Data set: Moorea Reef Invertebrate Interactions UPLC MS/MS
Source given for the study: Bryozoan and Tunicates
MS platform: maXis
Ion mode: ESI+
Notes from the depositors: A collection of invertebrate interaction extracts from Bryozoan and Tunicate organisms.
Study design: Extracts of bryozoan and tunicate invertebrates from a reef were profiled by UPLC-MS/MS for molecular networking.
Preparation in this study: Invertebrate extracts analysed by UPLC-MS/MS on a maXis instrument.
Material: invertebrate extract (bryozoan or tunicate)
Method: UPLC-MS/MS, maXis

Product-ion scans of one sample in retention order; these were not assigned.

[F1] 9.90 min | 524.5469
- 212.2350 (27)
- 221.2025 (22)
- 226.2539 (26)
- 240.1296 (28)
- 240.2667 (100)
- 241.2682 (40)
- 253.9553 (28)
- 258.2764 (65)
- 268.2265 (23)
- 268.2964 (22)
- 269.2960 (20)
- 270.3120 (22)
- 277.1400 (21)
- 277.2062 (23)
- 283.2652 (34)
- 287.3175 (22)
- 311.2051 (40)
- 311.2943 (37)
- 311.3701 (21)
- 312.2942 (46)
- 313.3034 (23)
- 365.3803 (23)
- 452.8344 (22)
- 458.3364 (21)
- 521.3122 (29)
- 521.4043 (20)
- 522.4903 (21)
- 524.5412 (79)

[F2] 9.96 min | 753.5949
- 85.0124 (28)
- 119.0870 (40)
- 135.0838 (28)
- 146.9810 (42)
- 158.9603 (48)
- 170.0592 (25)
- 184.0744 (100)
- 227.9542 (26)
- 361.2672 (25)
- 367.3168 (27)
- 369.3386 (29)
- 376.9033 (25)
- 386.2783 (25)
- 387.3045 (29)
- 392.2964 (29)
- 471.3237 (27)
- 530.5151 (25)
- 570.5244 (26)
- 571.5249 (33)
- 591.3981 (31)
- 614.5547 (39)
- 615.5605 (30)
- 620.4039 (26)
- 670.6505 (28)
- 694.5181 (63)
- 695.5187 (94)
- 751.4753 (26)
- 753.5888 (64)

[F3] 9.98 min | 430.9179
- 90.9812 (43)
- 139.0727 (28)
- 151.1113 (19)
- 158.9647 (100)
- 167.1024 (30)
- 226.7651 (3)
- 226.9467 (86)
- 234.7488 (10)
- 257.0942 (31)
- 311.2928 (44)
- 324.3204 (24)
- 345.2729 (17)
- 367.1441 (26)
- 373.3055 (18)
- 375.2487 (21)
- 377.2240 (29)
- 417.2574 (29)
- 429.2835 (20)
- 429.3229 (24)

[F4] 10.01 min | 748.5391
- 108.0784 (27)
- 173.0709 (26)
- 182.0038 (22)
- 184.0736 (100)
- 200.9442 (27)
- 270.2902 (27)
- 295.1558 (27)
- 297.0347 (22)
- 350.1984 (23)
- 358.2239 (23)
- 380.3246 (28)
- 411.2903 (22)
- 416.7538 (24)
- 430.9206 (25)
- 503.8978 (23)
- 554.3987 (23)
- 575.4108 (25)
- 613.5667 (23)
- 615.0209 (28)
- 666.5288 (32)
- 667.5414 (26)
- 689.5134 (29)
- 696.9146 (25)
- 709.3593 (35)
- 715.5195 (23)
- 742.7315 (29)
- 745.5647 (25)
- 748.5308 (93)

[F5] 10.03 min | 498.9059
- 72.9588 (15)
- 90.9763 (35)
- 135.0607 (30)
- 135.1139 (15)
- 139.0704 (22)
- 158.8233 (15)
- 158.9010 (14)
- 158.9634 (100)
- 159.9658 (15)
- 162.9378 (17)
- 205.0673 (14)
- 226.9513 (59)
- 235.1298 (15)
- 240.2594 (16)
- 307.1494 (17)
- 311.2939 (14)
- 322.8677 (14)
- 339.2750 (14)
- 362.8615 (14)
- 366.8849 (14)
- 451.9688 (15)
- 454.3441 (17)
- 480.2376 (16)
- 485.4472 (14)
- 496.3344 (19)
- 496.8394 (22)
- 497.2893 (15)
- 497.3647 (19)

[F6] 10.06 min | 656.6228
- 121.0987 (29)
- 158.9585 (34)
- 207.9969 (25)
- 262.2639 (33)
- 280.2786 (29)
- 283.2625 (25)
- 300.1551 (25)
- 302.2676 (28)
- 314.3224 (32)
- 328.3228 (27)
- 341.3698 (31)
- 372.3488 (41)
- 378.3137 (24)
- 385.1960 (28)
- 391.2546 (26)
- 430.2355 (28)
- 445.3713 (25)
- 500.4651 (41)
- 506.3065 (26)
- 515.4053 (25)
- 519.4953 (42)
- 520.5022 (27)
- 590.5129 (26)
- 608.3891 (27)
- 621.6376 (27)
- 653.4762 (48)
- 653.6533 (27)
- 656.6173 (100)

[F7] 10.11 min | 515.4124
- 107.9667 (62)
- 109.1001 (62)
- 128.9596 (62)
- 175.9558 (66)
- 186.0374 (61)
- 193.0830 (54)
- 195.9986 (57)
- 202.9679 (53)
- 211.9629 (72)
- 231.1364 (63)
- 252.2633 (57)
- 253.2119 (80)
- 256.2657 (66)
- 257.2632 (53)
- 258.0806 (55)
- 273.1161 (58)
- 275.2767 (57)
- 280.2556 (53)
- 283.2569 (100)
- 326.7498 (65)
- 343.1510 (68)
- 373.3439 (73)
- 461.4816 (54)
- 477.3521 (54)
- 483.3806 (68)
- 498.4076 (62)
- 512.5086 (99)
- 515.4050 (65)

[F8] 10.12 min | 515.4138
- 128.9482 (34)
- 175.0388 (31)
- 177.0841 (27)
- 187.0342 (32)
- 200.9440 (29)
- 214.9472 (32)
- 218.2138 (40)
- 219.1697 (27)
- 226.9538 (30)
- 227.9481 (37)
- 233.1090 (39)
- 241.9151 (43)
- 256.2566 (100)
- 257.2663 (27)
- 263.1284 (37)
- 275.9766 (41)
- 278.1849 (27)
- 283.2682 (35)
- 284.2619 (32)
- 373.3514 (30)
- 427.2335 (27)
- 483.3858 (35)
- 484.3842 (27)
- 486.3633 (27)
- 497.3892 (27)
- 512.4998 (74)
- 512.8215 (27)
- 513.3326 (43)

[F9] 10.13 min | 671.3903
- 115.0735 (31)
- 135.0606 (45)
- 158.9693 (40)
- 168.1040 (28)
- 195.0752 (30)
- 210.0790 (32)
- 226.9446 (100)
- 229.0666 (30)
- 235.0901 (31)
- 253.0662 (35)
- 263.2569 (28)
- 313.1248 (31)
- 357.0952 (33)
- 362.9270 (45)
- 430.9043 (32)
- 465.2061 (33)
- 502.8755 (30)
- 513.4612 (33)
- 519.4095 (31)
- 537.3904 (32)
- 554.8528 (29)
- 613.5104 (35)
- 613.5466 (29)
- 640.5143 (30)
- 668.6566 (41)
- 669.4097 (35)
- 669.4559 (31)
- 669.5793 (41)

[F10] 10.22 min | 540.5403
- 66.9858 (12)
- 109.1001 (12)
- 135.0029 (16)
- 146.8821 (16)
- 158.9637 (16)
- 170.1630 (13)
- 184.0002 (14)
- 200.9525 (12)
- 237.1103 (13)
- 255.0858 (15)
- 256.2613 (78)
- 257.2672 (40)
- 283.2587 (69)
- 284.2587 (14)
- 284.2917 (24)
- 284.3224 (12)
- 285.2977 (15)
- 302.3111 (14)
- 309.2864 (14)
- 311.2947 (66)
- 312.2983 (12)
- 370.8308 (12)
- 407.2624 (15)
- 455.4214 (12)
- 494.2980 (12)
- 506.5307 (16)
- 538.2856 (13)
- 540.5323 (100)

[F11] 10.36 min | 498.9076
- 123.0788 (7)
- 152.8225 (4)
- 158.8708 (4)
- 158.9619 (25)
- 159.0789 (4)
- 226.9503 (100)
- 227.9554 (12)
- 228.1282 (4)
- 252.1208 (4)
- 293.9333 (5)
- 294.9333 (4)
- 314.1954 (6)
- 338.9010 (5)
- 362.9237 (10)
- 363.9569 (4)
- 364.9347 (4)
- 391.8646 (4)
- 404.3571 (6)
- 435.9226 (4)
- 441.3587 (4)
- 469.3548 (4)
- 495.7198 (4)
- 496.2735 (5)
- 496.4198 (4)
- 497.2776 (5)
- 497.3076 (6)
- 497.3577 (8)
- 497.4041 (5)

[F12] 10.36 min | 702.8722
- 119.0826 (8)
- 124.0781 (10)
- 194.9998 (22)
- 222.1595 (7)
- 224.0996 (7)
- 226.9509 (100)
- 227.9510 (8)
- 263.1180 (8)
- 294.9393 (18)
- 320.1427 (7)
- 338.2313 (8)
- 339.2966 (8)
- 342.3074 (10)
- 362.9273 (33)
- 371.1700 (7)
- 371.2035 (7)
- 372.3411 (7)
- 389.1982 (7)
- 461.4041 (7)
- 466.3004 (10)
- 531.5046 (7)
- 545.5265 (7)
- 549.5559 (10)
- 566.8967 (8)
- 656.0097 (8)
- 683.4824 (15)
- 700.5949 (13)
- 700.6525 (18)

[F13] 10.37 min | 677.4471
- 140.0312 (69)
- 144.0180 (74)
- 200.9495 (66)
- 225.0653 (68)
- 226.9461 (78)
- 235.0991 (62)
- 252.1429 (62)
- 265.1059 (92)
- 270.9786 (62)
- 280.1121 (74)
- 330.3004 (92)
- 338.2496 (78)
- 348.2985 (78)
- 351.2297 (78)
- 356.2799 (71)
- 382.3788 (65)
- 394.3257 (78)
- 448.8910 (62)
- 534.4774 (100)
- 540.5902 (68)
- 541.4898 (72)
- 631.4202 (75)
- 641.4102 (69)
- 657.8857 (68)
- 673.5787 (74)
- 674.5215 (68)
- 675.4633 (63)
- 675.5004 (95)

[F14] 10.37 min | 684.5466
- 208.0686 (25)
- 213.1429 (21)
- 224.7760 (25)
- 225.0731 (100)
- 226.9532 (63)
- 231.2117 (23)
- 264.1643 (22)
- 268.9606 (24)
- 289.1314 (22)
- 318.2736 (22)
- 324.1552 (25)
- 403.2408 (24)
- 443.3038 (22)
- 472.4019 (24)
- 511.5088 (22)
- 516.4307 (28)
- 526.4838 (23)
- 543.5261 (22)
- 607.5553 (23)
- 620.4263 (23)
- 629.4426 (22)
- 640.4506 (27)
- 651.3918 (26)
- 655.0422 (22)
- 682.5423 (37)
- 682.5906 (22)
- 682.6362 (29)
- 684.5510 (31)

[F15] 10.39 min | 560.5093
- 143.0941 (49)
- 147.1135 (35)
- 149.0957 (42)
- 149.1346 (44)
- 159.9655 (32)
- 163.1454 (62)
- 195.0942 (44)
- 218.9161 (38)
- 226.9440 (68)
- 240.9258 (44)
- 241.2071 (35)
- 256.2628 (34)
- 257.2690 (32)
- 258.2241 (35)
- 260.2060 (32)
- 276.2372 (34)
- 277.2323 (35)
- 284.2988 (40)
- 302.2984 (38)
- 324.1907 (37)
- 381.3678 (37)
- 451.3052 (100)
- 486.9109 (38)
- 505.9658 (38)
- 532.2426 (35)
- 557.4724 (56)
- 558.4933 (68)
- 560.5053 (35)

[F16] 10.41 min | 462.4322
- 158.9660 (38)
- 168.0626 (31)
- 205.1269 (25)
- 218.2019 (28)
- 223.0944 (29)
- 226.9611 (26)
- 234.1821 (32)
- 239.1573 (35)
- 248.1197 (26)
- 277.1374 (28)
- 323.1748 (27)
- 326.1673 (25)
- 329.2458 (22)
- 331.2772 (24)
- 347.2785 (43)
- 351.1887 (26)
- 363.1909 (30)
- 373.3204 (57)
- 389.2115 (30)
- 395.2896 (25)
- 398.2928 (28)
- 400.2481 (32)
- 402.2761 (48)
- 407.8322 (34)
- 415.2401 (35)
- 421.1704 (25)
- 460.4135 (24)
- 462.4271 (100)

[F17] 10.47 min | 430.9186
- 90.9742 (14)
- 123.0900 (12)
- 157.0811 (10)
- 158.8835 (19)
- 158.9622 (100)
- 158.9888 (11)
- 160.9737 (13)
- 209.0743 (17)
- 226.9497 (48)
- 239.2838 (9)
- 265.1290 (7)
- 274.9073 (6)
- 293.3374 (7)
- 303.1609 (9)
- 311.2836 (14)
- 333.1700 (10)
- 333.2318 (9)
- 342.1093 (11)
- 343.2875 (12)
- 361.2344 (8)
- 362.2671 (7)
- 367.1252 (8)
- 373.3095 (8)
- 387.2526 (9)
- 392.3142 (11)
- 428.3528 (11)
- 429.2413 (10)
- 429.3140 (21)

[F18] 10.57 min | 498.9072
- 90.9799 (12)
- 149.1323 (10)
- 158.9635 (100)
- 159.9632 (10)
- 162.0199 (10)
- 162.0452 (13)
- 206.1223 (9)
- 226.9508 (52)
- 226.9881 (10)
- 230.9336 (13)
- 233.0724 (10)
- 252.8730 (11)
- 256.2690 (11)
- 261.1151 (10)
- 273.0567 (12)
- 279.1542 (12)
- 284.2651 (12)
- 288.7291 (13)
- 293.0917 (10)
- 294.1346 (10)
- 303.1397 (15)
- 305.2523 (14)
- 354.7985 (11)
- 363.2325 (13)
- 385.2623 (12)
- 389.2115 (11)
- 452.3659 (11)
- 496.2957 (12)

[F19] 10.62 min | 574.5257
- 95.0810 (55)
- 105.0742 (60)
- 121.0955 (54)
- 135.1135 (84)
- 157.1055 (45)
- 172.1193 (45)
- 173.1367 (41)
- 177.1684 (49)
- 180.1032 (44)
- 199.1488 (90)
- 203.1714 (44)
- 217.1803 (41)
- 223.2396 (49)
- 251.1455 (43)
- 272.2335 (70)
- 277.1767 (45)
- 284.2680 (62)
- 284.2945 (52)
- 287.3110 (47)
- 290.2278 (55)
- 290.2515 (46)
- 312.2906 (42)
- 365.3199 (53)
- 428.3926 (45)
- 571.5016 (63)
- 571.5691 (52)
- 572.3692 (42)
- 572.5022 (100)

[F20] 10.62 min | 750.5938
- 95.0888 (30)
- 158.9650 (38)
- 166.0085 (42)
- 184.0753 (25)
- 226.9487 (29)
- 236.1734 (28)
- 269.1004 (32)
- 279.2701 (27)
- 282.1626 (25)
- 287.2301 (28)
- 369.1695 (39)
- 389.1756 (28)
- 392.2893 (25)
- 420.2151 (26)
- 427.3846 (31)
- 519.4446 (30)
- 570.5292 (46)
- 575.7718 (43)
- 578.3614 (43)
- 594.4673 (41)
- 613.5649 (28)
- 614.5120 (49)
- 614.6099 (27)
- 694.5154 (56)
- 707.6281 (27)
- 710.5131 (25)
- 731.2662 (25)
- 750.5957 (100)

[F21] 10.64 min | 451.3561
- 123.0787 (86)
- 135.0050 (37)
- 136.0493 (70)
- 158.9585 (46)
- 160.9734 (54)
- 165.0465 (63)
- 178.9921 (100)
- 179.0160 (87)
- 180.9826 (56)
- 182.9627 (59)
- 188.9796 (60)
- 191.1420 (50)
- 233.1087 (86)
- 235.1386 (43)
- 273.0171 (66)
- 295.1724 (61)
- 329.2456 (59)
- 333.0968 (53)
- 335.1655 (49)
- 367.2311 (64)
- 377.2195 (46)
- 405.2173 (44)
- 405.3214 (36)
- 431.3788 (37)
- 445.9921 (37)
- 448.2674 (41)
- 449.1016 (29)
- 449.2660 (41)

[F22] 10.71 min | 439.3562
- 135.0860 (34)
- 212.9745 (33)
- 234.9009 (9)
- 256.2526 (20)
- 289.0942 (43)
- 300.8997 (34)
- 303.1361 (47)
- 364.8795 (25)
- 371.1671 (39)
- 378.2594 (43)
- 381.1779 (32)
- 401.2793 (10)
- 419.3192 (32)
- 437.2274 (76)
- 439.3593 (100)

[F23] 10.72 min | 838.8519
- 184.0721 (16)
- 195.0945 (16)
- 217.9228 (13)
- 226.9531 (31)
- 242.8470 (13)
- 276.9056 (18)
- 277.1738 (16)
- 324.2411 (17)
- 351.2184 (12)
- 362.9264 (63)
- 363.9254 (13)
- 364.9213 (14)
- 430.9103 (100)
- 431.9244 (15)
- 440.3552 (13)
- 498.9094 (39)
- 500.9101 (13)
- 557.4509 (14)
- 561.4543 (15)
- 567.9153 (14)
- 575.3350 (19)
- 576.4505 (14)
- 590.5562 (13)
- 598.4075 (16)
- 687.5153 (15)
- 699.4783 (13)
- 702.5167 (18)
- 836.7408 (12)

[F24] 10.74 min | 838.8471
- 97.0677 (16)
- 158.9636 (13)
- 174.9361 (16)
- 226.9486 (57)
- 247.0401 (12)
- 294.9386 (21)
- 295.1487 (16)
- 309.1743 (17)
- 333.1696 (16)
- 342.0464 (13)
- 342.1457 (14)
- 362.9263 (68)
- 420.2685 (13)
- 430.9118 (100)
- 431.9187 (16)
- 445.2786 (12)
- 498.9030 (20)
- 547.7960 (16)
- 575.3211 (17)
- 698.9737 (12)
- 761.7086 (14)
- 785.5184 (16)
- 794.7764 (12)
- 818.7061 (14)
- 819.5770 (14)
- 827.1447 (12)
- 835.5692 (12)
- 836.7712 (14)

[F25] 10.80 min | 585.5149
- 121.0944 (9)
- 138.0589 (20)
- 158.9587 (11)
- 158.9913 (12)
- 194.8086 (11)
- 221.7449 (10)
- 226.9542 (12)
- 242.2618 (10)
- 242.9232 (9)
- 261.1860 (11)
- 283.2589 (41)
- 284.2721 (23)
- 297.2746 (14)
- 298.3129 (11)
- 299.3461 (11)
- 302.3094 (9)
- 308.6920 (11)
- 311.2968 (100)
- 311.6976 (9)
- 312.3007 (42)
- 355.8861 (11)
- 467.3752 (10)
- 544.4034 (9)
- 567.4989 (10)
- 571.3671 (13)
- 582.5825 (21)
- 583.3917 (19)
- 583.4973 (35)

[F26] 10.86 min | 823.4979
- 65.9609 (12)
- 106.9564 (13)
- 158.9651 (58)
- 184.0759 (21)
- 201.0343 (11)
- 207.9971 (14)
- 226.9500 (100)
- 238.0729 (16)
- 252.9776 (13)
- 284.2787 (9)
- 359.2258 (9)
- 395.2583 (15)
- 434.9351 (12)
- 513.7858 (11)
- 521.4968 (10)
- 566.4616 (11)
- 615.9433 (10)
- 619.5154 (10)
- 627.5981 (13)
- 649.3892 (11)
- 694.5010 (10)
- 751.5063 (16)
- 751.5765 (11)
- 752.5071 (10)
- 753.5283 (12)
- 761.5057 (10)
- 794.4963 (11)
- 819.6531 (14)

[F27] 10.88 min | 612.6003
- 107.9831 (70)
- 135.0015 (48)
- 141.9536 (49)
- 158.9613 (47)
- 226.9467 (77)
- 234.1546 (59)
- 239.2372 (48)
- 258.3104 (50)
- 271.2356 (48)
- 283.2645 (85)
- 284.2684 (49)
- 284.2934 (59)
- 298.2559 (48)
- 311.2924 (76)
- 311.3427 (51)
- 327.2710 (65)
- 328.3190 (60)
- 366.8997 (49)
- 393.3188 (58)
- 413.3010 (57)
- 477.3951 (60)
- 483.3061 (51)
- 515.4894 (100)
- 536.5191 (48)
- 579.5425 (56)
- 609.3281 (56)
- 609.3902 (53)
- 609.6652 (49)

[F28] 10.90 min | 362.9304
- 90.9755 (18)
- 102.9931 (13)
- 136.9116 (13)
- 143.8392 (14)
- 158.9647 (100)
- 160.9687 (14)
- 184.0732 (14)
- 191.0599 (12)
- 207.1348 (16)
- 209.0744 (20)
- 226.9501 (75)
- 233.1153 (14)
- 240.2570 (15)
- 251.1274 (12)
- 277.1710 (12)
- 291.1647 (13)
- 292.1226 (14)
- 301.1453 (13)
- 301.1764 (13)
- 303.1990 (14)
- 304.1606 (17)
- 305.1694 (19)
- 317.1715 (15)
- 345.1659 (17)
- 345.2102 (14)
- 360.3579 (17)
- 361.2229 (39)
- 361.2807 (24)

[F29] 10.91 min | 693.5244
- 88.9859 (4)
- 158.9636 (5)
- 183.0976 (4)
- 184.0713 (6)
- 191.1891 (4)
- 226.9435 (8)
- 265.1484 (4)
- 333.1720 (3)
- 353.0218 (4)
- 354.9077 (4)
- 373.2903 (4)
- 420.8977 (3)
- 422.9240 (5)
- 422.9649 (4)
- 520.5484 (4)
- 523.3566 (5)
- 560.5020 (16)
- 561.5097 (5)
- 562.5115 (3)
- 579.3889 (5)
- 579.4592 (4)
- 580.3891 (6)
- 689.4942 (8)
- 690.4990 (13)
- 690.9523 (4)
- 691.5125 (100)
- 691.7856 (4)
- 693.5228 (20)

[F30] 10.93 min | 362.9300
- 90.9736 (16)
- 149.0234 (13)
- 158.9663 (100)
- 159.9660 (14)
- 167.0846 (10)
- 181.9450 (7)
- 195.1033 (13)
- 207.0920 (14)
- 226.9537 (51)
- 227.9635 (10)
- 231.1669 (11)
- 233.1185 (10)
- 280.1161 (16)
- 300.2902 (15)
- 303.2235 (9)
- 304.9924 (9)
- 307.2195 (8)
- 308.7903 (6)
- 323.8553 (12)
- 334.7478 (8)
- 343.1736 (14)
- 343.1994 (7)
- 358.0022 (6)
- 361.0684 (10)
- 361.1274 (10)
- 361.2007 (20)
- 361.2411 (14)
- 361.2704 (16)

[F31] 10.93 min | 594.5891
- 95.0891 (21)
- 116.0144 (18)
- 131.8419 (25)
- 152.1475 (22)
- 191.0682 (21)
- 226.9496 (32)
- 250.1294 (25)
- 251.1435 (20)
- 283.2599 (50)
- 284.2645 (36)
- 293.1741 (24)
- 303.1819 (18)
- 311.1786 (19)
- 323.1255 (18)
- 338.3440 (47)
- 339.3401 (35)
- 344.2503 (21)
- 366.2456 (18)
- 367.1826 (18)
- 393.2251 (21)
- 415.2533 (26)
- 421.1755 (20)
- 438.3022 (19)
- 503.4341 (19)
- 532.9192 (20)
- 540.3094 (21)
- 559.5345 (19)
- 594.5833 (100)

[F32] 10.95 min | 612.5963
- 111.9839 (29)
- 123.1298 (22)
- 177.1637 (25)
- 181.0473 (22)
- 227.9484 (20)
- 245.2369 (32)
- 283.2599 (100)
- 283.2907 (20)
- 284.2965 (36)
- 311.2907 (42)
- 312.3282 (42)
- 318.2458 (25)
- 328.3628 (24)
- 330.3336 (21)
- 354.3311 (23)
- 356.2994 (23)
- 366.9005 (20)
- 389.2437 (21)
- 528.4197 (23)
- 554.5162 (27)
- 556.5086 (25)
- 578.4066 (24)
- 582.6525 (24)
- 592.6087 (21)
- 609.3530 (31)
- 609.9415 (21)
- 610.5767 (49)
- 612.5909 (96)

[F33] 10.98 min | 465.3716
- 108.0082 (21)
- 118.0045 (16)
- 123.0372 (20)
- 123.9434 (17)
- 149.9865 (16)
- 164.0775 (23)
- 191.0656 (18)
- 207.1006 (15)
- 209.0774 (19)
- 226.9497 (20)
- 231.2547 (17)
- 261.1801 (15)
- 277.2110 (14)
- 291.2295 (18)
- 303.1543 (16)
- 309.1295 (17)
- 311.0769 (13)
- 321.2050 (16)
- 331.4048 (13)
- 340.2397 (20)
- 363.2979 (16)
- 401.1808 (18)
- 422.2989 (13)
- 423.2395 (13)
- 462.3586 (13)
- 463.2725 (17)
- 463.2911 (19)
- 465.3670 (100)

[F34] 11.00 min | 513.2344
- 123.0393 (10)
- 133.0367 (10)
- 140.1539 (12)
- 158.9613 (16)
- 163.9551 (9)
- 175.9823 (13)
- 251.0865 (9)
- 256.2549 (12)
- 257.2603 (8)
- 265.1420 (15)
- 274.2746 (10)
- 275.2868 (11)
- 283.2687 (11)
- 284.2858 (13)
- 339.4182 (11)
- 421.2202 (11)
- 426.1904 (14)
- 444.5410 (11)
- 454.9085 (8)
- 457.2532 (10)
- 459.3396 (13)
- 459.4163 (13)
- 467.2338 (11)
- 498.2305 (12)
- 510.4647 (10)
- 511.4105 (14)
- 511.4562 (9)
- 513.2294 (100)

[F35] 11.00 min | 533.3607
- 162.9456 (6)
- 193.0832 (7)
- 206.0856 (5)
- 221.1709 (9)
- 236.1773 (7)
- 253.1393 (6)
- 255.9476 (7)
- 262.0356 (6)
- 275.1152 (6)
- 279.1548 (7)
- 342.2125 (7)
- 359.2602 (6)
- 367.2130 (8)
- 378.2332 (5)
- 445.3297 (5)
- 445.3633 (7)
- 465.3698 (100)
- 465.4470 (6)
- 466.3703 (25)
- 466.4277 (6)
- 467.3699 (8)
- 503.3625 (7)
- 529.2979 (7)
- 530.4687 (8)
- 531.2214 (7)
- 531.2902 (8)
- 531.3905 (11)
- 531.4804 (15)

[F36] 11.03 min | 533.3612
- 158.9650 (9)
- 159.1142 (11)
- 161.0872 (9)
- 165.0826 (11)
- 197.1364 (12)
- 208.1119 (11)
- 226.9613 (12)
- 235.1299 (10)
- 276.1651 (11)
- 282.0966 (13)
- 291.2392 (9)
- 317.2422 (13)
- 341.3848 (9)
- 377.1467 (10)
- 407.2424 (9)
- 447.3505 (12)
- 463.2308 (10)
- 465.3671 (100)
- 466.3758 (37)
- 467.3649 (12)
- 467.4441 (11)
- 473.2761 (9)
- 475.2079 (9)
- 483.3985 (10)
- 497.3913 (12)
- 515.2387 (10)
- 530.3824 (11)
- 531.4474 (16)

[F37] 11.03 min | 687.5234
- 179.0828 (15)
- 192.0756 (14)
- 208.9506 (18)
- 226.9526 (15)
- 251.1367 (15)
- 304.1936 (13)
- 325.2726 (14)
- 331.2920 (17)
- 335.2024 (16)
- 363.2784 (13)
- 407.2303 (13)
- 465.3685 (15)
- 469.4156 (14)
- 475.3553 (14)
- 488.4317 (14)
- 557.7991 (14)
- 563.4598 (15)
- 573.4847 (14)
- 577.3749 (14)
- 599.4402 (14)
- 619.5255 (87)
- 620.5383 (40)
- 620.5964 (13)
- 627.5216 (14)
- 640.6153 (14)
- 684.6161 (14)
- 685.4388 (100)
- 685.6145 (22)

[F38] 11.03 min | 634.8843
- 90.9743 (9)
- 122.0946 (12)
- 136.0518 (13)
- 137.0675 (11)
- 158.9654 (23)
- 223.0916 (12)
- 226.8205 (10)
- 226.9526 (100)
- 227.9495 (17)
- 249.1895 (11)
- 303.1885 (10)
- 321.1795 (12)
- 326.1713 (10)
- 343.1989 (11)
- 351.2040 (11)
- 362.9357 (11)
- 378.2754 (11)
- 391.2865 (13)
- 465.3608 (12)
- 507.3055 (11)
- 607.4432 (14)
- 631.4859 (13)
- 631.6309 (12)
- 632.3359 (11)
- 632.5109 (11)
- 632.5627 (17)
- 632.6078 (12)
- 633.1313 (11)

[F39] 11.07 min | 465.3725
- 94.8834 (12)
- 121.1008 (16)
- 156.0728 (17)
- 158.9609 (20)
- 207.1057 (17)
- 226.9640 (12)
- 230.2493 (17)
- 265.0895 (15)
- 277.1472 (13)
- 277.2134 (12)
- 305.1652 (11)
- 324.2160 (15)
- 330.2569 (14)
- 335.1764 (10)
- 347.0041 (15)
- 378.3019 (16)
- 397.1819 (15)
- 427.2741 (14)
- 434.2587 (14)
- 449.2575 (12)
- 451.4819 (11)
- 458.4692 (22)
- 462.3743 (13)
- 463.2001 (11)
- 463.2300 (10)
- 463.3066 (45)
- 463.3842 (13)
- 465.3665 (100)

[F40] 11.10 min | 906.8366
- 135.1159 (21)
- 158.9606 (46)
- 226.9467 (60)
- 227.9477 (24)
- 228.2662 (18)
- 240.0837 (20)
- 294.9381 (25)
- 311.9253 (24)
- 325.0918 (17)
- 326.9937 (18)
- 362.9248 (100)
- 381.1698 (18)
- 430.9177 (72)
- 498.9016 (73)
- 499.8975 (19)
- 500.9363 (18)
- 545.8279 (18)
- 566.8810 (59)
- 583.5632 (18)
- 590.3189 (19)
- 599.5461 (18)
- 627.3629 (19)
- 630.2606 (17)
- 634.8861 (17)
- 703.5162 (34)
- 754.8448 (19)
- 903.6484 (22)
- 904.7153 (23)

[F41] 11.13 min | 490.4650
- 107.9627 (9)
- 122.0924 (8)
- 122.9952 (10)
- 142.9604 (12)
- 158.9673 (12)
- 162.9329 (8)
- 162.9507 (13)
- 193.0887 (10)
- 207.1434 (12)
- 221.0496 (10)
- 226.9490 (20)
- 230.9279 (10)
- 242.9219 (9)
- 264.1292 (11)
- 277.1776 (12)
- 317.3451 (12)
- 324.0162 (9)
- 357.1711 (10)
- 390.2645 (12)
- 403.2947 (10)
- 420.8447 (9)
- 429.3208 (9)
- 434.2141 (12)
- 487.3469 (9)
- 487.4271 (10)
- 487.4611 (8)
- 488.3264 (9)
- 490.4583 (100)

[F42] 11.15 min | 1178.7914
- 133.8937 (32)
- 226.9504 (100)
- 259.1747 (31)
- 362.9262 (34)
- 363.1763 (31)
- 430.9129 (69)
- 498.8948 (34)
- 515.3519 (26)
- 517.2592 (29)
- 518.2457 (30)
- 518.2775 (30)
- 568.8979 (28)
- 583.4592 (26)
- 605.9103 (32)
- 645.5284 (28)
- 706.8582 (33)
- 753.7817 (25)
- 770.8727 (28)
- 771.8380 (25)
- 811.1160 (28)
- 816.5745 (26)
- 838.8353 (80)
- 841.2661 (26)
- 865.8338 (25)
- 906.8411 (71)
- 1008.8995 (37)
- 1033.4838 (28)
- 1176.7483 (56)

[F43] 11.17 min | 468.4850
- 163.0775 (30)
- 172.0466 (42)
- 193.0858 (38)
- 195.1002 (39)
- 202.2190 (46)
- 212.2376 (85)
- 218.0699 (36)
- 227.1951 (43)
- 230.2507 (100)
- 231.2493 (69)
- 232.2687 (40)
- 237.1134 (26)
- 237.1501 (26)
- 241.0683 (38)
- 265.1094 (35)
- 275.2668 (29)
- 283.0026 (26)
- 283.2636 (40)
- 286.3012 (26)
- 291.2324 (26)
- 311.2939 (35)
- 318.2065 (35)
- 331.1870 (40)
- 371.2255 (32)
- 396.2080 (42)
- 402.2884 (34)
- 408.1781 (42)
- 450.5116 (33)

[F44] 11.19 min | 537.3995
- 59.0327 (73)
- 132.9872 (70)
- 154.0545 (67)
- 158.9675 (48)
- 161.0973 (76)
- 195.0807 (71)
- 226.2561 (48)
- 253.1389 (68)
- 256.2579 (100)
- 268.9607 (70)
- 284.2961 (61)
- 289.1418 (83)
- 298.9125 (62)
- 306.1671 (62)
- 311.2881 (67)
- 366.9343 (50)
- 369.1130 (76)
- 369.1971 (53)
- 401.2079 (70)
- 403.2023 (79)
- 420.8605 (70)
- 425.3075 (56)
- 476.3095 (48)
- 477.2867 (68)
- 479.2485 (50)
- 488.3216 (62)
- 497.5330 (58)
- 535.4282 (64)

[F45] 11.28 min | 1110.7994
- 207.1342 (38)
- 219.8501 (49)
- 226.9540 (98)
- 251.1268 (40)
- 317.3408 (46)
- 362.9263 (39)
- 380.8903 (40)
- 387.1929 (39)
- 430.9229 (68)
- 445.3288 (66)
- 451.2282 (65)
- 452.5305 (41)
- 453.4491 (54)
- 498.8893 (46)
- 566.8922 (100)
- 589.4012 (44)
- 634.8805 (65)
- 652.8749 (39)
- 685.4407 (47)
- 700.8882 (39)
- 702.8577 (76)
- 704.8613 (41)
- 753.5844 (46)
- 770.8415 (57)
- 838.8483 (66)
- 910.6958 (46)
- 976.6361 (41)
- 982.7059 (51)

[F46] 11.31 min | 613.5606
- 144.1727 (16)
- 158.9630 (17)
- 167.1068 (21)
- 181.0436 (24)
- 197.1299 (21)
- 205.0522 (25)
- 226.9513 (34)
- 239.9845 (17)
- 270.9784 (20)
- 283.2625 (39)
- 284.2961 (27)
- 285.2912 (22)
- 289.2827 (33)
- 292.1686 (19)
- 294.7786 (24)
- 299.9107 (16)
- 314.1732 (20)
- 328.3108 (24)
- 345.2380 (16)
- 351.1763 (16)
- 362.2350 (22)
- 488.4471 (17)
- 549.4711 (16)
- 563.5564 (17)
- 582.5532 (16)
- 609.3096 (16)
- 611.5027 (26)
- 613.5543 (100)

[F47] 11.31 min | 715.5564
- 109.1080 (42)
- 131.1068 (34)
- 156.0450 (33)
- 169.1959 (36)
- 184.0722 (73)
- 199.1428 (35)
- 219.0805 (33)
- 226.9463 (50)
- 325.2708 (33)
- 339.3540 (35)
- 351.2918 (43)
- 378.3046 (42)
- 390.1642 (40)
- 426.3647 (35)
- 515.8912 (35)
- 534.8370 (36)
- 556.2709 (34)
- 557.5079 (35)
- 560.5574 (33)
- 575.5416 (46)
- 641.2015 (34)
- 647.5520 (100)
- 648.5609 (81)
- 649.5623 (60)
- 677.3293 (34)
- 677.6140 (34)
- 711.5686 (33)
- 713.5900 (37)

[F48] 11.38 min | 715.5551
- 106.9499 (21)
- 120.9693 (21)
- 142.9526 (22)
- 184.0751 (24)
- 226.9482 (73)
- 259.0743 (24)
- 302.2150 (25)
- 337.2033 (22)
- 339.2927 (22)
- 340.2930 (22)
- 349.2299 (26)
- 362.9231 (28)
- 541.7039 (29)
- 575.5222 (21)
- 610.8675 (25)
- 636.5042 (28)
- 647.5574 (100)
- 647.6275 (22)
- 648.5640 (39)
- 649.5659 (24)
- 650.5584 (25)
- 656.4870 (38)
- 657.6443 (25)
- 662.4510 (29)
- 671.8747 (20)
- 712.6774 (28)
- 713.6984 (20)
- 715.5542 (26)

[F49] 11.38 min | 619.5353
- 109.1018 (56)
- 111.0068 (49)
- 135.0047 (65)
- 137.1322 (54)
- 140.9644 (63)
- 207.1339 (51)
- 236.1946 (64)
- 251.1232 (59)
- 277.9352 (64)
- 284.2878 (50)
- 311.3104 (47)
- 312.2938 (86)
- 312.3282 (46)
- 313.2646 (49)
- 317.2410 (53)
- 336.3237 (47)
- 338.0988 (53)
- 340.3553 (51)
- 351.2325 (49)
- 362.9284 (56)
- 370.4467 (46)
- 389.2693 (55)
- 434.8798 (60)
- 481.7277 (50)
- 513.5137 (49)
- 557.3275 (53)
- 617.4301 (51)
- 617.4675 (100)

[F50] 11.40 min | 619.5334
- 117.0916 (48)
- 123.1181 (54)
- 125.1279 (55)
- 181.1480 (44)
- 197.0852 (64)
- 220.2065 (51)
- 226.9497 (44)
- 248.7898 (52)
- 253.1000 (69)
- 289.2793 (41)
- 300.2919 (53)
- 311.2909 (47)
- 312.3171 (100)
- 338.3420 (57)
- 341.3025 (53)
- 435.5060 (43)
- 446.3900 (52)
- 459.4225 (46)
- 466.2130 (46)
- 501.4384 (61)
- 507.3257 (51)
- 547.4590 (43)
- 548.4041 (47)
- 552.3657 (59)
- 594.1124 (54)
- 616.5941 (64)
- 617.4085 (41)
- 617.5630 (60)

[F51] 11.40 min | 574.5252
- 109.1059 (80)
- 158.9569 (75)
- 159.7967 (48)
- 159.9652 (100)
- 179.9934 (54)
- 232.8925 (69)
- 243.9509 (56)
- 244.9305 (67)
- 287.2599 (85)
- 294.3076 (57)
- 301.2094 (51)
- 307.1830 (69)
- 321.1461 (57)
- 351.2808 (52)
- 361.2667 (48)
- 362.9699 (59)
- 390.8561 (61)
- 392.1154 (54)
- 447.2350 (57)
- 466.8445 (71)
- 485.3838 (51)
- 528.4352 (52)
- 541.3703 (64)
- 571.4218 (59)
- 571.5929 (57)
- 572.3302 (66)
- 572.4301 (82)
- 572.4634 (92)
